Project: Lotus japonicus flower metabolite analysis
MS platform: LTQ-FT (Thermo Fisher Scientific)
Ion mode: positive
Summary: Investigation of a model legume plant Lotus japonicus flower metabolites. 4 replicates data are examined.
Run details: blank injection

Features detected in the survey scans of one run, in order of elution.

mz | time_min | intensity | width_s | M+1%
416.285 | 37.77 | 3.7e3 | 11 | -
296.271 | 37.77 | 3.6e3 | 7 | -
306.264 | 37.80 | 3.8e3 | 11 | -
283.175 | 37.80 | 3.1e3 | 10 | -
212.149 | 37.80 | 2.9e3 | 5 | -
241.184 | 37.80 | 2.3e3 | 4 | -
295.262 | 37.82 | 3.2e3 | 9 | -
432.281 | 37.83 | 3.1e3 | 5 | -
392.288 | 37.88 | 3.8e3 | 3 | -
238.201 | 37.91 | 2.7e3 | 3 | -
241.184 | 37.92 | 1.8e3 | 4 | -
208.039 | 37.94 | 2.0e3 | 4 | -
392.287 | 37.97 | 3.6e3 | 6 | -
432.281 | 37.98 | 3.8e3 | 4 | -
296.271 | 37.98 | 3.6e3 | 6 | -
416.286 | 37.99 | 2.9e3 | 6 | -
306.264 | 38.04 | 3.9e3 | 7 | -
373.263 | 38.08 | 2.8e3 | 6 | -
208.039 | 38.10 | 1.9e3 | 4 | -
329.236 | 38.11 | 3.5e3 | 5 | -
345.231 | 38.11 | 2.8e3 | 9 | -
416.286 | 38.13 | 3.0e3 | 4 | -
252.213 | 38.13 | 2.0e3 | 4 | -
306.264 | 38.16 | 4.0e3 | 4 | -
392.288 | 38.16 | 3.3e3 | 5 | -
345.231 | 38.20 | 3.0e3 | 3 | -
611.185 | 38.23 | 4.1e3 | 6 | -
213.018 | 38.23 | 2.0e3 | 5 | -
208.039 | 38.29 | 2.0e3 | 5 | -
252.213 | 38.32 | 2.7e3 | 3 | -
329.236 | 38.33 | 3.8e3 | 4 | -
241.184 | 38.35 | 2.3e3 | 5 | -
432.280 | 38.38 | 4.4e3 | 6 | -
612.181 | 38.42 | 3.0e3 | 5 | -
296.271 | 38.45 | 3.8e3 | 6 | -
239.149 | 38.49 | 4.2e3 | 10 | -
345.231 | 38.56 | 3.1e3 | 9 | -
295.262 | 38.57 | 2.6e3 | 10 | -
283.175 | 38.57 | 2.5e3 | 5 | -
611.185 | 38.65 | 4.0e3 | 8 | -
283.175 | 38.65 | 3.1e3 | 4 | -
301.205 | 38.66 | 4.0e3 | 7 | -
392.288 | 38.68 | 2.6e3 | 5 | -
416.285 | 38.69 | 2.4e3 | 14 | -
345.231 | 38.72 | 2.6e3 | 8 | -
611.186 | 38.76 | 4.2e3 | 9 | -
432.280 | 38.78 | 4.4e3 | 5 | -
301.205 | 38.82 | 3.0e3 | 3 | -
295.262 | 38.88 | 3.0e3 | 11 | -
301.205 | 38.94 | 3.6e3 | 9 | -
432.281 | 38.97 | 4.0e3 | 10 | -
392.288 | 39.00 | 2.5e3 | 4 | -
416.286 | 39.01 | 3.2e3 | 3 | -
345.231 | 39.10 | 3.5e3 | 6 | -
301.205 | 39.12 | 3.8e3 | 10 | -
295.262 | 39.12 | 3.1e3 | 8 | -
329.236 | 39.16 | 3.8e3 | 10 | -
392.288 | 39.25 | 2.9e3 | 7 | -
283.175 | 39.31 | 3.2e3 | 7 | -
416.285 | 39.31 | 2.6e3 | 3 | -
295.262 | 39.32 | 2.1e3 | 5 | -
432.280 | 39.36 | 3.4e3 | 19 | -
213.018 | 39.36 | 3.2e3 | 7 | -
392.288 | 39.44 | 2.5e3 | 4 | -
295.262 | 39.47 | 2.5e3 | 6 | -
213.018 | 39.51 | 2.5e3 | 4 | -
283.175 | 39.52 | 3.1e3 | 9 | -
292.248 | 39.52 | 1.8e3 | 4 | -
329.236 | 39.54 | 4.5e3 | 12 | -
296.269 | 39.54 | 2.3e3 | 9 | -
213.018 | 39.61 | 3.0e3 | 5 | -
611.185 | 39.63 | 4.0e3 | 25 | -
345.231 | 39.67 | 3.8e3 | 5 | -
295.262 | 39.69 | 3.6e3 | 11 | -
416.286 | 39.72 | 2.7e3 | 10 | -
612.181 | 39.74 | 2.9e3 | 7 | -
392.288 | 39.74 | 2.8e3 | 16 | -
437.346 | 39.77 | 4.0e3 | 26 | -
238.201 | 39.83 | 2.1e3 | 3 | -
295.262 | 39.87 | 4.1e3 | 7 | -
213.018 | 39.87 | 2.2e3 | 3 | -
329.236 | 39.92 | 3.1e3 | 10 | -
392.287 | 39.96 | 3.3e3 | 3 | -
416.285 | 39.96 | 2.2e3 | 5 | -
432.280 | 39.98 | 4.6e3 | 8 | -
416.285 | 40.08 | 3.0e3 | 9 | -
295.262 | 40.12 | 3.5e3 | 4 | -
213.018 | 40.12 | 2.4e3 | 4 | -
611.186 | 40.17 | 3.9e3 | 10 | -
283.175 | 40.21 | 3.0e3 | 12 | -
345.231 | 40.23 | 3.0e3 | 5 | -
212.149 | 40.23 | 2.1e3 | 5 | -
437.346 | 40.26 | 4.5e3 | 61 | -
392.288 | 40.42 | 2.9e3 | 7 | -
295.262 | 40.47 | 3.1e3 | 10 | -
416.286 | 40.50 | 2.2e3 | 7 | -
392.287 | 40.51 | 2.4e3 | 4 | -
416.286 | 40.60 | 3.5e3 | 5 | -
283.175 | 40.65 | 4.1e3 | 7 | -
295.262 | 40.67 | 3.0e3 | 11 | -
208.039 | 40.67 | 2.7e3 | 4 | -
301.205 | 40.73 | 3.1e3 | 10 | -
296.270 | 40.80 | 2.4e3 | 4 | -
296.271 | 40.86 | 3.7e3 | 10 | -
329.236 | 40.88 | 3.9e3 | 11 | -
295.262 | 40.93 | 3.0e3 | 5 | -
301.205 | 40.96 | 4.0e3 | 4 | -
392.288 | 40.96 | 2.7e3 | 8 | -
212.149 | 41.01 | 2.2e3 | 9 | -
296.271 | 41.02 | 3.3e3 | 5 | -
283.175 | 41.02 | 2.6e3 | 8 | -
238.201 | 41.10 | 1.6e3 | 4 | -
345.231 | 41.13 | 2.9e3 | 6 | -
611.185 | 41.20 | 3.4e3 | 23 | -
432.280 | 41.20 | 3.2e3 | 4 | -
238.201 | 41.20 | 2.1e3 | 4 | -
392.288 | 41.25 | 2.5e3 | 5 | -
295.262 | 41.28 | 3.2e3 | 26 | -
437.346 | 41.34 | 4.1e3 | 23 | -
213.018 | 41.34 | 3.5e3 | 4 | -
392.287 | 41.34 | 2.5e3 | 4 | -
345.231 | 41.42 | 2.7e3 | 4 | -
432.281 | 41.47 | 4.3e3 | 10 | -
437.345 | 41.60 | 3.4e3 | 7 | -
432.280 | 41.63 | 3.9e3 | 15 | -
416.286 | 41.68 | 2.3e3 | 7 | -
392.288 | 41.70 | 2.9e3 | 8 | -
611.184 | 41.71 | 4.2e3 | 5 | -
239.149 | 41.73 | 3.6e3 | 9 | -
306.264 | 41.79 | 3.7e3 | 18 | -
611.186 | 41.83 | 2.8e3 | 5 | -
416.285 | 41.95 | 3.1e3 | 6 | -
208.162 | 42.03 | 4.1e3 | 8 | -
261.130 | 42.07 | 4.0e3 | 4 | -
301.205 | 42.27 | 3.9e3 | 8 | -
283.175 | 42.28 | 2.4e3 | 4 | -
392.287 | 42.30 | 2.2e3 | 4 | -
392.288 | 42.46 | 2.8e3 | 8 | -
416.285 | 42.50 | 3.3e3 | 4 | -
306.264 | 42.51 | 3.1e3 | 6 | -
283.175 | 42.68 | 3.9e3 | 7 | -
611.185 | 42.80 | 4.4e3 | 13 | -
432.280 | 42.90 | 3.4e3 | 5 | -
296.270 | 42.93 | 3.2e3 | 4 | -
345.231 | 42.95 | 3.2e3 | 7 | -
416.286 | 42.97 | 4.0e3 | 8 | -
329.236 | 43.00 | 4.3e3 | 20 | -
437.346 | 43.02 | 3.0e3 | 15 | -
301.205 | 43.05 | 3.2e3 | 5 | -
295.262 | 43.08 | 3.5e3 | 31 | -
392.288 | 43.16 | 2.2e3 | 5 | -
432.280 | 43.20 | 3.6e3 | 8 | -
611.186 | 43.21 | 3.1e3 | 6 | -
437.345 | 43.25 | 3.6e3 | 4 | -
432.282 | 43.26 | 2.4e3 | 4 | -
239.149 | 43.36 | 3.0e3 | 4 | -
329.236 | 43.41 | 4.4e3 | 16 | -
296.271 | 43.50 | 3.2e3 | 8 | -
225.189 | 43.50 | 2.9e3 | 10 | -
437.346 | 43.55 | 3.7e3 | 4 | -
283.175 | 43.63 | 3.9e3 | 4 | -
295.262 | 43.80 | 2.8e3 | 13 | -
432.280 | 43.82 | 4.3e3 | 5 | -
416.285 | 43.93 | 3.8e3 | 4 | -
345.231 | 43.93 | 2.7e3 | 4 | -
611.185 | 43.97 | 4.3e3 | 21 | -
437.346 | 43.98 | 3.7e3 | 6 | -
306.264 | 44.00 | 4.2e3 | 9 | -
416.286 | 44.04 | 2.8e3 | 4 | -
252.213 | 44.07 | 3.6e3 | 7 | -
432.280 | 44.07 | 2.7e3 | 4 | -
295.262 | 44.12 | 3.7e3 | 8 | -
306.264 | 44.26 | 3.7e3 | 4 | -
225.189 | 44.30 | 3.2e3 | 6 | -
305.157 | 44.40 | 2.0e3 | 4 | -
283.175 | 44.47 | 3.0e3 | 11 | -
437.346 | 44.49 | 3.6e3 | 11 | -
611.185 | 44.54 | 3.8e3 | 13 | -
416.286 | 44.61 | 3.0e3 | 6 | -
225.189 | 44.64 | 3.5e3 | 6 | -
611.185 | 44.69 | 3.9e3 | 4 | -
329.236 | 44.73 | 3.2e3 | 4 | -
283.175 | 44.76 | 2.5e3 | 7 | -
295.262 | 44.84 | 2.7e3 | 12 | -
611.186 | 44.86 | 4.0e3 | 10 | -
392.288 | 45.00 | 3.0e3 | 13 | -
416.286 | 45.01 | 3.4e3 | 8 | -
225.189 | 45.03 | 2.8e3 | 9 | -
272.191 | 45.03 | 2.4e3 | 5 | -
416.286 | 45.17 | 3.7e3 | 7 | -
432.280 | 45.20 | 4.1e3 | 4 | -
296.271 | 45.25 | 2.9e3 | 4 | -
437.346 | 45.26 | 4.1e3 | 14 | -
345.231 | 45.31 | 3.4e3 | 7 | -
611.186 | 45.40 | 4.3e3 | 19 | -
283.175 | 45.42 | 2.5e3 | 5 | -
225.189 | 45.43 | 2.5e3 | 8 | -
432.280 | 45.47 | 3.5e3 | 15 | -
301.205 | 45.57 | 3.9e3 | 9 | -
283.175 | 45.62 | 3.9e3 | 8 | -
329.236 | 45.76 | 3.3e3 | 10 | -
345.231 | 45.81 | 3.4e3 | 9 | -
301.205 | 45.88 | 3.4e3 | 12 | -
611.185 | 45.93 | 4.2e3 | 12 | -
437.346 | 45.93 | 2.8e3 | 9 | -
345.231 | 45.95 | 2.4e3 | 4 | -
283.175 | 45.96 | 2.5e3 | 10 | -
306.264 | 46.03 | 4.1e3 | 22 | -
416.285 | 46.15 | 3.4e3 | 3 | -
283.175 | 46.15 | 2.8e3 | 5 | -
345.231 | 46.18 | 2.8e3 | 16 | -
612.180 | 46.25 | 2.1e3 | 8 | -
437.345 | 46.26 | 3.2e3 | 8 | -
432.280 | 46.28 | 3.1e3 | 8 | -
225.189 | 46.40 | 4.0e3 | 10 | -
432.280 | 46.44 | 3.2e3 | 6 | -
432.279 | 46.58 | 3.7e3 | 4 | -
432.280 | 46.75 | 4.0e3 | 5 | -
611.185 | 46.76 | 4.4e3 | 11 | -
272.191 | 46.76 | 3.4e3 | 4 | -
329.236 | 46.82 | 3.1e3 | 7 | -
239.149 | 46.92 | 4.6e3 | 12 | -
296.271 | 47.24 | 3.1e3 | 15 | -
301.205 | 47.31 | 3.1e3 | 5 | -
437.346 | 47.32 | 3.0e3 | 6 | -
329.237 | 47.34 | 4.0e3 | 7 | -
345.231 | 47.39 | 2.9e3 | 6 | -
295.262 | 47.43 | 3.1e3 | 5 | -
329.236 | 47.46 | 2.9e3 | 7 | -
345.231 | 47.48 | 2.8e3 | 4 | -
612.181 | 47.51 | 2.4e3 | 6 | -
392.287 | 47.56 | 2.1e3 | 5 | -
416.286 | 47.58 | 3.5e3 | 8 | -
283.175 | 47.61 | 2.8e3 | 7 | -
283.175 | 47.73 | 3.1e3 | 6 | -
345.231 | 47.73 | 2.8e3 | 14 | -
301.205 | 47.81 | 4.2e3 | 8 | -
296.271 | 47.84 | 3.2e3 | 7 | -
295.262 | 47.89 | 2.6e3 | 6 | -
437.346 | 47.93 | 3.0e3 | 6 | -
296.970 | 47.93 | 2.9e3 | 6 | -
212.149 | 47.93 | 2.3e3 | 5 | -
296.270 | 48.03 | 3.4e3 | 7 | -
432.281 | 48.03 | 3.0e3 | 8 | -
283.175 | 48.03 | 2.5e3 | 5 | -
295.262 | 48.18 | 3.4e3 | 6 | -
329.236 | 48.19 | 3.7e3 | 9 | -
611.185 | 48.21 | 3.1e3 | 12 | -
392.288 | 48.21 | 2.7e3 | 5 | -
432.281 | 48.27 | 3.8e3 | 6 | -
283.175 | 48.29 | 3.8e3 | 22 | -
295.262 | 48.29 | 2.7e3 | 4 | -
306.264 | 48.34 | 3.2e3 | 19 | -
416.285 | 48.39 | 2.4e3 | 4 | -
432.280 | 48.41 | 3.2e3 | 9 | -
437.345 | 48.44 | 2.5e3 | 11 | -
241.184 | 48.51 | 2.1e3 | 5 | -
296.270 | 48.52 | 3.0e3 | 6 | -
212.149 | 48.52 | 2.8e3 | 5 | -
392.288 | 48.54 | 2.3e3 | 5 | -
280.248 | 48.58 | 4.4e3 | 25 | -
611.185 | 48.59 | 4.1e3 | 19 | -
306.264 | 48.61 | 4.0e3 | 23 | -
437.346 | 48.62 | 2.9e3 | 9 | -
329.236 | 48.76 | 3.1e3 | 13 | -
295.262 | 48.76 | 2.8e3 | 4 | -
296.270 | 48.77 | 3.4e3 | 6 | -
239.149 | 48.79 | 4.0e3 | 14 | -
306.264 | 48.91 | 3.8e3 | 4 | -
295.262 | 48.94 | 3.3e3 | 4 | -
611.186 | 49.01 | 4.4e3 | 6 | -
272.191 | 49.04 | 3.2e3 | 5 | -
329.236 | 49.23 | 2.2e3 | 4 | -
611.186 | 49.28 | 4.2e3 | 7 | -
301.205 | 49.31 | 2.9e3 | 9 | -
280.248 | 49.33 | 4.5e3 | 43 | -
306.264 | 49.38 | 4.1e3 | 7 | -
329.236 | 49.46 | 3.7e3 | 10 | -
345.231 | 49.47 | 2.6e3 | 12 | -
225.189 | 49.48 | 2.2e3 | 5 | -
329.236 | 49.52 | 3.7e3 | 4 | -
392.288 | 49.55 | 2.3e3 | 6 | -
437.346 | 49.58 | 4.0e3 | 6 | -
283.175 | 49.58 | 3.4e3 | 14 | -
345.231 | 49.65 | 2.5e3 | 6 | -
295.262 | 49.70 | 3.4e3 | 15 | -
324.207 | 49.72 | 3.3e3 | 3 | -
611.184 | 49.81 | 4.1e3 | 6 | -
295.262 | 49.89 | 2.7e3 | 8 | -
272.191 | 49.89 | 2.3e3 | 8 | -
283.175 | 49.94 | 2.8e3 | 11 | -
